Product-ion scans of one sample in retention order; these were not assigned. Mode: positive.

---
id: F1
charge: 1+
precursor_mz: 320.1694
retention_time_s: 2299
mz: [100.050, 102.997, 103.023, 125.015, 126.063, 128.931, 140.948, 141.919, 142.950, 145.029, 146.854, 150.841, 152.944, 155.880, 159.820, 168.900, 173.118, 185.059, 187.084, 188.882, 192.963, 202.881, 202.918, 210.091, 214.908, 220.924, 238.878, 243.903, 277.241, 292.108]
intensity: [999, 240, 128, 96, 437, 189, 242, 94, 94, 133, 635, 120, 222, 136, 84, 266, 200, 128, 241, 312, 104, 281, 170, 471, 428, 179, 283, 95, 78, 271]

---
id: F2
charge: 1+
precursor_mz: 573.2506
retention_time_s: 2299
mz: [110.061, 121.101, 164.846, 174.796, 214.920, 225.054, 225.077, 227.808, 262.203, 266.087, 271.118, 272.122, 290.941, 292.206, 309.893, 343.138, 344.135, 345.147, 359.153, 376.762, 376.826, 383.717, 384.855, 395.203, 402.814, 407.297, 413.202, 417.131, 421.089, 421.273, 465.896, 485.211, 501.231, 517.269, 543.048, 573.253]
intensity: [28, 78, 20, 23, 65, 36, 32, 37, 20, 42, 67, 32, 68, 43, 37, 368, 75, 52, 50, 28, 19, 42, 23, 21, 35, 110, 20, 117, 33, 20, 30, 73, 264, 20, 35, 999]

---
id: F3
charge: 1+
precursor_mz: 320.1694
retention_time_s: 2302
mz: [100.045, 101.995, 109.021, 113.016, 119.049, 125.057, 125.140, 129.877, 143.842, 150.959, 154.888, 154.941, 162.836, 163.880, 186.857, 193.234, 193.832, 200.853, 200.933, 201.025, 201.875, 202.901, 206.894, 206.922, 220.916, 223.063, 233.283, 234.064, 244.875, 251.914, 284.728, 300.761]
intensity: [999, 98, 219, 256, 356, 834, 48, 44, 51, 44, 285, 74, 147, 145, 335, 76, 41, 46, 190, 47, 95, 430, 185, 128, 614, 70, 44, 90, 256, 51, 51, 52]

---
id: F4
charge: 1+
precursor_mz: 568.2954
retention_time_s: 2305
mz: [100.047, 100.094, 100.938, 100.955, 101.049, 101.993, 112.039, 117.062, 117.935, 117.971, 125.069, 131.947, 140.975, 153.052, 156.907, 202.090, 214.920, 214.970, 215.085, 220.086, 253.141, 260.306, 261.138, 309.282, 321.180, 331.793, 337.079, 350.837, 361.767, 374.792, 384.831, 435.434, 448.241, 464.875, 512.309, 542.515]
intensity: [999, 18, 16, 16, 145, 32, 54, 23, 88, 25, 39, 17, 17, 94, 17, 18, 42, 16, 38, 124, 39, 16, 28, 43, 18, 23, 23, 25, 64, 21, 21, 16, 90, 23, 21, 18]

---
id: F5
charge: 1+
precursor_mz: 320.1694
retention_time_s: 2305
mz: [101.049, 101.986, 112.899, 112.969, 125.122, 130.887, 132.906, 134.895, 140.085, 140.945, 159.118, 159.163, 160.874, 166.903, 181.013, 181.057, 202.909, 226.823, 242.887, 250.012, 256.834, 275.056, 284.960, 297.908, 302.909, 314.891]
intensity: [182, 455, 176, 205, 64, 436, 278, 179, 98, 455, 249, 53, 343, 77, 124, 61, 999, 290, 190, 65, 95, 119, 52, 52, 60, 60]

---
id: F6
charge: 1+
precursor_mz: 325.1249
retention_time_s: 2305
mz: [111.960, 113.122, 126.877, 132.901, 136.914, 136.948, 138.122, 146.933, 149.910, 160.920, 160.959, 176.885, 178.889, 180.881, 180.927, 183.066, 194.880, 195.047, 197.908, 202.911, 208.063, 215.868, 218.874, 220.919, 224.259, 231.868, 234.200, 234.246, 246.871, 258.292, 274.231, 284.057, 321.981]
intensity: [358, 58, 374, 87, 442, 94, 125, 88, 154, 179, 78, 195, 89, 67, 293, 67, 280, 480, 583, 411, 98, 102, 272, 999, 90, 281, 120, 77, 594, 70, 67, 227, 86]

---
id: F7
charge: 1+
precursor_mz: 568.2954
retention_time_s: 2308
mz: [100.045, 102.907, 106.992, 114.912, 115.088, 117.051, 155.066, 155.951, 161.077, 175.812, 217.156, 217.206, 231.130, 242.876, 257.819, 289.240, 289.754, 290.032, 297.258, 337.340, 362.793, 389.163, 391.112, 407.895, 420.766, 432.329, 432.393, 433.453, 435.726, 442.741, 443.064, 454.841, 455.148, 468.144, 468.504, 509.849]
intensity: [999, 35, 78, 21, 210, 70, 85, 21, 37, 21, 78, 29, 19, 39, 25, 19, 21, 20, 173, 31, 37, 46, 22, 21, 44, 34, 21, 27, 25, 86, 22, 22, 55, 22, 86, 22]

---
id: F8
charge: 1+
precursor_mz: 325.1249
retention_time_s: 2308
mz: [100.109, 124.945, 126.861, 128.874, 134.913, 136.938, 142.874, 147.084, 153.032, 156.867, 160.894, 160.936, 164.869, 166.896, 172.864, 178.891, 179.895, 180.901, 187.066, 202.906, 207.023, 208.934, 213.126, 225.091, 244.750, 246.870, 262.890, 264.004, 264.884, 264.964, 282.762, 287.974]
intensity: [138, 405, 71, 258, 132, 546, 312, 153, 141, 69, 218, 81, 60, 139, 228, 189, 231, 114, 428, 999, 61, 209, 135, 73, 71, 198, 140, 60, 61, 80, 298, 79]

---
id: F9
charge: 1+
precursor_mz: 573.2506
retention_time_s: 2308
mz: [101.064, 104.894, 130.110, 135.921, 166.024, 176.072, 182.168, 185.099, 185.210, 232.855, 253.204, 270.273, 288.959, 292.195, 304.376, 308.307, 325.122, 336.934, 343.139, 343.222, 353.276, 378.869, 395.289, 410.783, 426.065, 427.846, 429.853, 431.025, 432.107, 432.786, 464.797, 487.580, 491.033, 501.724, 502.232, 573.253]
intensity: [166, 32, 107, 42, 36, 37, 36, 391, 35, 124, 137, 31, 62, 36, 36, 137, 161, 43, 130, 31, 31, 95, 36, 68, 42, 49, 48, 36, 59, 90, 36, 47, 66, 36, 73, 999]

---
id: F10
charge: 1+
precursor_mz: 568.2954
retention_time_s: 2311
mz: [100.045, 100.116, 100.136, 101.049, 101.092, 105.970, 106.007, 115.109, 198.941, 200.972, 211.045, 215.096, 233.205, 240.049, 274.950, 274.999, 289.986, 291.068, 304.160, 305.105, 307.788, 318.212, 394.820, 394.882, 397.061, 404.193, 404.742, 404.803, 406.731, 418.779, 418.847, 433.107, 438.389, 470.985, 530.927, 548.963]
intensity: [999, 31, 41, 165, 60, 227, 46, 30, 207, 49, 30, 94, 27, 96, 126, 41, 101, 39, 102, 30, 33, 30, 37, 31, 54, 30, 113, 52, 34, 98, 33, 30, 48, 27, 34, 66]

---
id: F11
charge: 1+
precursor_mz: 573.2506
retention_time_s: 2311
mz: [153.129, 155.112, 173.959, 187.061, 193.054, 193.092, 201.100, 206.247, 230.886, 245.783, 257.151, 271.107, 280.715, 291.725, 295.346, 320.785, 335.305, 338.828, 338.942, 343.150, 344.144, 348.765, 382.822, 394.808, 397.128, 399.751, 431.462, 440.369, 442.004, 480.856, 489.100, 501.210, 511.674, 529.474, 533.697, 557.686]
intensity: [118, 304, 134, 108, 461, 180, 485, 162, 95, 109, 257, 283, 128, 109, 93, 155, 107, 999, 124, 303, 847, 369, 515, 501, 133, 906, 132, 125, 107, 289, 95, 447, 196, 215, 126, 108]

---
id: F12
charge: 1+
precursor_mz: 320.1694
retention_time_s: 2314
mz: [100.054, 109.063, 125.061, 130.866, 146.158, 146.931, 153.016, 158.171, 158.910, 158.943, 165.963, 174.795, 175.035, 184.915, 188.922, 199.107, 202.909, 203.258, 220.923, 228.125, 253.908, 256.828, 258.729, 258.821, 282.261, 283.850]
intensity: [538, 187, 294, 245, 78, 65, 95, 64, 259, 125, 80, 97, 289, 113, 60, 303, 999, 97, 431, 55, 60, 191, 60, 131, 69, 60]

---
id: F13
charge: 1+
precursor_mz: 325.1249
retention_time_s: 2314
mz: [100.937, 101.050, 125.907, 128.874, 134.067, 143.157, 144.860, 148.906, 148.962, 154.035, 163.108, 167.139, 172.863, 172.945, 176.890, 178.908, 180.869, 181.002, 184.894, 186.905, 186.944, 187.143, 192.875, 195.947, 202.906, 202.974, 205.072, 220.915, 222.067, 222.943, 227.870, 237.058, 246.890, 264.882, 277.132, 287.781]
intensity: [151, 52, 304, 56, 287, 50, 119, 146, 112, 184, 56, 56, 264, 49, 152, 64, 107, 65, 292, 334, 119, 77, 192, 152, 999, 56, 50, 424, 139, 48, 82, 95, 210, 181, 207, 88]

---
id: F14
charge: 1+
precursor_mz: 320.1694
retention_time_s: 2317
mz: [101.872, 101.896, 106.940, 152.910, 154.966, 160.902, 160.944, 161.042, 168.883, 169.096, 170.887, 184.896, 195.997, 202.903, 220.914, 220.941, 221.227, 236.978, 244.897, 256.813, 272.017, 273.104, 310.841]
intensity: [52, 54, 139, 213, 81, 491, 44, 63, 141, 653, 47, 308, 45, 999, 164, 108, 68, 52, 104, 61, 67, 52, 45]

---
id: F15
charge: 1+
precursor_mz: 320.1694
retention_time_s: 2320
mz: [100.047, 109.985, 112.079, 116.928, 125.055, 128.873, 137.038, 142.902, 148.829, 150.831, 163.094, 165.120, 184.894, 187.913, 187.978, 188.079, 202.907, 202.955, 216.008, 220.903, 231.851, 231.909, 238.127, 243.176, 256.833, 262.880]
intensity: [428, 73, 240, 84, 330, 225, 54, 524, 344, 108, 63, 361, 67, 618, 54, 90, 999, 132, 57, 503, 179, 65, 555, 65, 153, 98]

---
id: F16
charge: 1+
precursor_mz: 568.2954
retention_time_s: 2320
mz: [100.045, 101.052, 172.948, 220.227, 243.795, 251.017, 274.094, 278.824, 291.986, 315.176, 324.040, 332.762, 355.262, 365.900, 374.761, 375.186, 378.284, 379.756, 408.344, 418.754, 422.770, 446.723, 451.066, 462.676, 472.990, 487.870, 514.655, 526.186, 527.671]
intensity: [999, 323, 69, 66, 61, 70, 55, 184, 306, 63, 73, 61, 82, 85, 87, 141, 43, 173, 49, 184, 69, 77, 164, 169, 54, 63, 47, 69, 46]

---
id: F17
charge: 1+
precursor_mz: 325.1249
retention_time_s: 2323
mz: [104.898, 104.919, 112.110, 121.932, 131.063, 134.870, 134.888, 136.872, 140.070, 144.916, 151.973, 165.925, 171.861, 194.917, 202.910, 206.916, 212.863, 213.040, 218.131, 220.055, 220.913, 233.852, 236.080, 248.895, 254.868, 256.137, 264.889, 265.327, 278.718, 290.087, 291.826]
intensity: [171, 125, 403, 61, 88, 83, 61, 264, 71, 435, 121, 166, 640, 293, 314, 62, 999, 83, 71, 61, 232, 72, 111, 102, 54, 425, 71, 92, 110, 54, 76]

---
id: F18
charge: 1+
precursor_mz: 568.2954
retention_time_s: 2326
mz: [100.049, 138.066, 159.047, 159.082, 172.007, 185.186, 194.031, 197.042, 198.997, 205.034, 238.086, 253.844, 274.824, 274.867, 276.225, 358.763, 363.828, 367.083, 368.773, 383.832, 395.689, 409.012, 420.701, 422.775, 431.193, 463.724, 482.839, 483.518, 484.892, 503.830, 522.788, 531.082, 565.554, 565.993]
intensity: [999, 50, 158, 101, 68, 50, 43, 185, 51, 50, 47, 43, 232, 133, 59, 75, 46, 50, 242, 59, 78, 52, 68, 45, 44, 101, 43, 50, 51, 58, 43, 50, 58, 43]

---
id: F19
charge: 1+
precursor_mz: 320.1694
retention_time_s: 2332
mz: [100.924, 116.962, 135.175, 140.936, 140.982, 141.018, 146.933, 148.109, 156.932, 157.865, 172.924, 173.045, 174.882, 181.090, 184.944, 185.179, 188.898, 202.868, 202.909, 202.982, 203.082, 203.117, 220.914, 222.869, 238.940, 286.921]
intensity: [81, 82, 28, 89, 57, 34, 103, 28, 52, 196, 131, 38, 26, 25, 187, 28, 94, 159, 999, 42, 67, 28, 313, 58, 42, 36]

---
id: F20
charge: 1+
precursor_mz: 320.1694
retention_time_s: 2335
mz: [111.887, 112.880, 112.901, 112.969, 130.038, 130.869, 139.124, 140.913, 146.844, 159.062, 159.946, 160.899, 170.912, 172.182, 182.927, 192.894, 200.946, 202.142, 202.904, 203.072, 203.130, 214.850, 220.915, 221.824, 225.248, 231.856, 231.892, 260.865]
intensity: [123, 114, 93, 169, 368, 413, 56, 303, 159, 77, 75, 302, 56, 116, 261, 232, 255, 75, 999, 75, 78, 159, 215, 94, 58, 174, 67, 314]

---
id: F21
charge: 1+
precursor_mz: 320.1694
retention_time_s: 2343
mz: [100.046, 124.142, 125.054, 125.081, 126.120, 130.939, 143.982, 146.997, 150.936, 151.030, 151.110, 162.886, 168.891, 172.928, 179.044, 184.947, 188.918, 198.884, 202.907, 204.909, 214.858, 215.033, 220.914, 237.853, 279.340, 288.129, 300.324]
intensity: [182, 53, 204, 87, 52, 93, 240, 62, 79, 694, 46, 480, 90, 139, 53, 477, 134, 61, 965, 420, 999, 65, 394, 46, 49, 53, 45]

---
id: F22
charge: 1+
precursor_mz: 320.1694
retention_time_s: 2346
mz: [110.067, 113.024, 115.971, 117.959, 118.920, 120.891, 124.932, 124.961, 132.957, 135.881, 140.957, 141.960, 144.916, 144.977, 147.906, 151.113, 160.966, 162.911, 178.860, 182.927, 184.904, 196.911, 202.911, 208.967, 216.840, 217.844, 221.252, 225.904, 253.997, 255.179, 260.858, 286.782, 288.745, 288.797]
intensity: [533, 59, 239, 143, 286, 105, 359, 87, 128, 67, 689, 86, 295, 86, 144, 77, 295, 190, 86, 124, 272, 59, 999, 385, 421, 77, 107, 290, 58, 87, 230, 136, 192, 164]

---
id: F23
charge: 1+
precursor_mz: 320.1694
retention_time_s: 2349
mz: [113.976, 121.869, 127.868, 128.941, 132.971, 134.898, 144.912, 146.934, 149.990, 160.892, 160.950, 176.922, 180.911, 184.926, 186.915, 202.909, 220.913, 221.833, 241.116, 243.893, 256.831, 259.761, 279.106, 291.136]
intensity: [29, 21, 100, 61, 57, 94, 278, 186, 25, 129, 50, 108, 62, 110, 87, 999, 38, 46, 27, 70, 83, 25, 29, 76]

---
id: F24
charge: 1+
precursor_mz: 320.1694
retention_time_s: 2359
mz: [100.041, 101.049, 104.888, 112.928, 128.962, 128.978, 130.872, 143.912, 158.027, 159.147, 175.850, 176.863, 182.913, 184.195, 184.904, 190.806, 202.910, 220.182, 220.909, 248.951, 256.812, 256.862, 257.852, 285.848]
intensity: [268, 289, 187, 374, 57, 54, 133, 50, 172, 40, 39, 309, 149, 50, 211, 47, 999, 39, 68, 39, 213, 55, 354, 58]

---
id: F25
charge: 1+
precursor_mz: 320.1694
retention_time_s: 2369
mz: [100.004, 100.932, 114.954, 122.948, 129.869, 135.090, 152.918, 154.973, 159.880, 159.904, 162.902, 194.102, 202.906, 203.072, 209.861, 210.883, 244.884, 244.934, 247.823, 250.078, 256.832, 318.201]
intensity: [86, 128, 85, 179, 190, 136, 47, 46, 154, 92, 265, 45, 999, 75, 78, 125, 113, 221, 124, 40, 178, 45]

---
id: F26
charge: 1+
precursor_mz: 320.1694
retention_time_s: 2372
mz: [110.974, 111.030, 111.097, 115.071, 115.111, 122.953, 123.049, 124.957, 130.867, 130.899, 152.901, 158.868, 158.909, 160.910, 160.944, 161.951, 176.896, 184.897, 186.939, 198.923, 198.954, 200.892, 202.910, 214.855, 220.917, 239.238, 246.013, 256.835, 262.880, 316.132]
intensity: [522, 89, 49, 696, 128, 79, 83, 594, 248, 112, 147, 250, 601, 344, 137, 252, 169, 217, 75, 109, 90, 567, 999, 860, 509, 61, 269, 284, 332, 88]

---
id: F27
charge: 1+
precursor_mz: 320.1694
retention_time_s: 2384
mz: [113.066, 115.896, 122.048, 122.949, 148.898, 154.903, 156.903, 158.866, 159.987, 184.901, 188.140, 200.939, 202.900, 215.867, 240.841, 243.893, 251.722, 260.877, 270.923, 273.017]
intensity: [49, 72, 112, 150, 111, 306, 41, 462, 57, 182, 83, 72, 999, 45, 51, 53, 42, 81, 48, 42]

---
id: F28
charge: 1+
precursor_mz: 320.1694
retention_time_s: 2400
mz: [113.961, 130.884, 142.960, 152.903, 153.912, 156.880, 156.927, 156.979, 164.027, 176.877, 184.774, 184.899, 189.920, 202.910, 213.851, 219.817, 236.943, 251.079, 256.828, 297.286, 312.974]
intensity: [262, 85, 430, 349, 154, 511, 87, 74, 55, 177, 52, 238, 155, 999, 180, 52, 52, 62, 507, 62, 52]

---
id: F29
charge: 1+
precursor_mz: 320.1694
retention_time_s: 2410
mz: [100.053, 103.036, 119.143, 128.972, 138.912, 138.980, 142.923, 144.914, 151.914, 154.898, 161.984, 162.021, 166.106, 169.039, 172.873, 184.899, 192.867, 194.876, 202.910, 212.846, 217.229, 217.861, 220.907, 224.047, 228.875, 244.884, 256.827, 270.885, 274.891, 295.748]
intensity: [93, 40, 41, 78, 461, 72, 62, 334, 57, 67, 54, 40, 41, 263, 70, 147, 47, 117, 999, 39, 41, 79, 138, 47, 648, 140, 124, 40, 110, 39]

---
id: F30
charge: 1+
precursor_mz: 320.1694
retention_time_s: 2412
mz: [104.015, 123.041, 124.038, 128.995, 142.906, 152.895, 152.998, 153.178, 154.006, 172.854, 173.866, 176.884, 188.930, 191.830, 200.941, 202.906, 203.072, 220.910, 244.868, 256.848, 273.840]
intensity: [41, 58, 651, 219, 119, 69, 75, 83, 124, 210, 165, 123, 83, 135, 116, 999, 41, 193, 148, 169, 59]

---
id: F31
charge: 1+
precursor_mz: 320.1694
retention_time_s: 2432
mz: [100.043, 101.106, 104.902, 117.006, 140.922, 145.012, 151.959, 152.058, 164.155, 168.899, 174.951, 183.898, 184.898, 188.916, 202.907, 202.966, 203.192, 208.238, 213.840, 220.870, 220.916, 225.044, 244.887, 246.061, 250.834, 257.028, 258.195, 288.168, 314.891]
intensity: [43, 53, 185, 143, 527, 217, 45, 53, 44, 70, 315, 262, 208, 79, 999, 70, 81, 134, 200, 88, 301, 306, 408, 44, 44, 62, 56, 52, 53]

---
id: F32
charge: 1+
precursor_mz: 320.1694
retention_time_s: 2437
mz: [100.066, 111.890, 112.906, 122.942, 126.935, 130.081, 133.940, 136.978, 140.916, 150.891, 155.017, 160.899, 184.905, 188.899, 198.931, 202.902, 204.811, 204.862, 220.933, 226.745, 250.029, 274.731, 274.819, 275.346, 285.774, 286.724, 300.999, 302.329]
intensity: [79, 189, 196, 382, 547, 113, 54, 246, 229, 222, 321, 183, 238, 332, 129, 999, 666, 97, 521, 64, 156, 67, 65, 55, 463, 119, 65, 65]

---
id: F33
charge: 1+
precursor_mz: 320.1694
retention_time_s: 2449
mz: [109.965, 113.967, 117.147, 119.085, 127.858, 129.024, 129.898, 136.960, 140.085, 151.086, 152.895, 160.896, 168.902, 174.896, 184.898, 188.898, 197.851, 202.901, 203.233, 204.153, 208.853, 210.779, 215.865, 220.919, 224.893, 224.951, 228.881, 250.812, 256.831, 260.852, 271.911, 271.951, 274.826, 275.065]
intensity: [167, 392, 165, 583, 268, 143, 549, 710, 63, 96, 276, 490, 96, 108, 999, 145, 458, 136, 144, 130, 348, 96, 324, 706, 280, 62, 167, 162, 83, 547, 146, 71, 491, 84]

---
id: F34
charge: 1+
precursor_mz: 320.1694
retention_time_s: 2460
mz: [120.966, 132.911, 140.956, 140.992, 141.104, 144.940, 145.012, 145.104, 152.906, 152.998, 153.104, 158.961, 160.863, 160.881, 162.907, 166.112, 168.923, 168.964, 172.860, 174.871, 174.926, 184.891, 186.916, 188.933, 196.889, 197.962, 202.909, 203.084, 204.134, 207.873, 220.926, 256.285, 256.813, 258.142]
intensity: [45, 62, 488, 95, 52, 437, 69, 44, 508, 60, 60, 301, 122, 89, 45, 44, 304, 112, 294, 259, 60, 999, 293, 65, 380, 89, 870, 54, 61, 61, 152, 43, 82, 54]

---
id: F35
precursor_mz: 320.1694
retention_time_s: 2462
mz: [100.930, 112.884, 112.932, 117.931, 118.921, 126.978, 151.894, 159.902, 183.925, 184.929, 202.907, 206.809, 226.022, 244.867, 246.076, 252.233, 277.795, 284.777]
intensity: [318, 466, 162, 63, 321, 190, 295, 277, 104, 61, 999, 92, 51, 51, 123, 51, 53, 62]

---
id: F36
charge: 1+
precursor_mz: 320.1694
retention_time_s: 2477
mz: [100.927, 110.019, 112.897, 114.986, 134.949, 140.914, 142.097, 160.850, 169.941, 172.154, 175.918, 188.916, 198.884, 202.911, 230.119, 231.866, 253.945, 271.904, 274.837, 304.736, 316.815]
intensity: [88, 76, 260, 54, 111, 355, 109, 76, 54, 59, 66, 296, 65, 999, 66, 483, 66, 101, 76, 58, 314]

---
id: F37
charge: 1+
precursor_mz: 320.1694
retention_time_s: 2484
mz: [108.050, 116.112, 119.043, 120.975, 121.029, 125.050, 126.051, 126.134, 128.937, 132.968, 134.908, 137.018, 142.910, 145.108, 149.904, 154.942, 160.908, 165.061, 176.928, 185.210, 189.050, 190.942, 202.911, 202.982, 203.096, 215.864, 218.871, 220.925, 226.898, 228.837, 246.734, 262.768, 282.097, 282.867, 282.915, 292.791]
intensity: [201, 53, 344, 247, 46, 47, 310, 47, 547, 282, 70, 105, 158, 62, 753, 155, 106, 171, 211, 45, 91, 220, 999, 45, 53, 114, 201, 114, 213, 44, 71, 62, 53, 71, 61, 45]

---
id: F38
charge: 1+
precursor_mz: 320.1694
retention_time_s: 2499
mz: [101.058, 109.920, 116.881, 126.024, 126.088, 128.976, 129.003, 130.864, 133.915, 152.918, 153.085, 153.166, 153.884, 160.902, 172.856, 179.950, 184.897, 185.000, 201.911, 202.911, 216.060, 232.864, 237.902, 256.818, 273.821, 295.767, 316.111]
intensity: [308, 267, 53, 64, 53, 53, 45, 553, 235, 97, 126, 108, 44, 107, 581, 44, 508, 61, 391, 999, 176, 71, 136, 150, 44, 123, 45]

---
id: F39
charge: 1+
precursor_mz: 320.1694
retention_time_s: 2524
mz: [100.995, 101.016, 102.981, 103.026, 130.969, 130.982, 136.917, 140.956, 142.863, 144.000, 153.948, 154.049, 156.894, 157.031, 157.076, 180.894, 180.950, 191.969, 192.905, 202.907, 202.965, 206.913, 212.862, 214.852, 216.855, 220.922, 226.780, 248.042, 256.827, 262.296, 262.861, 268.854, 278.991, 285.028, 294.913]
intensity: [377, 300, 60, 58, 77, 78, 410, 289, 261, 147, 432, 59, 392, 268, 100, 516, 133, 58, 216, 999, 58, 103, 155, 81, 113, 520, 79, 59, 211, 69, 78, 67, 66, 66, 80]

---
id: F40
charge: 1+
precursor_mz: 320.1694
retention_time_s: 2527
mz: [100.061, 112.894, 112.942, 130.940, 130.975, 134.836, 136.857, 138.895, 140.954, 152.906, 153.910, 158.926, 160.914, 162.912, 164.101, 172.857, 174.907, 176.867, 176.945, 184.051, 188.905, 193.868, 197.852, 197.901, 197.933, 202.906, 206.026, 213.849, 215.930, 220.912, 257.719, 279.986]
intensity: [54, 156, 47, 172, 51, 67, 60, 185, 223, 93, 350, 152, 169, 371, 108, 194, 205, 434, 51, 371, 118, 308, 211, 42, 59, 999, 43, 76, 51, 195, 54, 51]

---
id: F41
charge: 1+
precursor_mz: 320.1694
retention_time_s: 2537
mz: [100.049, 100.963, 116.922, 128.871, 129.004, 133.930, 134.903, 140.911, 140.957, 141.021, 144.916, 145.088, 145.914, 146.936, 152.892, 157.026, 158.924, 160.882, 160.909, 174.918, 185.912, 192.865, 202.909, 203.087, 204.158, 215.859, 217.042, 259.056, 262.893, 270.113, 284.294, 286.940, 296.798, 300.861, 304.365]
intensity: [124, 223, 39, 281, 54, 54, 269, 140, 127, 39, 453, 261, 79, 248, 62, 73, 115, 220, 120, 93, 69, 268, 999, 39, 55, 365, 100, 51, 110, 47, 54, 42, 50, 41, 39]

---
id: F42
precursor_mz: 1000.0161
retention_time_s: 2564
mz: [125.159, 147.831, 221.136, 230.042, 308.303, 327.821, 342.757, 391.403, 413.778, 417.712, 418.746, 455.855, 457.027, 515.606, 540.719, 585.487, 585.641, 585.785, 585.837, 592.949, 651.294, 657.152, 659.179, 675.162, 681.640, 686.530, 701.670, 708.354, 719.122, 733.718, 746.647, 760.317, 779.536, 790.653, 855.117, 943.991]
intensity: [20, 27, 20, 23, 20, 24, 31, 20, 24, 20, 74, 20, 20, 21, 19, 999, 114, 85, 29, 30, 27, 20, 19, 20, 129, 27, 23, 28, 20, 20, 23, 28, 19, 28, 25, 28]

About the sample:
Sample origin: Homo sapiens
Instrument: 6530 QTOF
Sample: time: 0 h
Study: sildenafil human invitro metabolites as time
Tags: sildenafil, metabolism
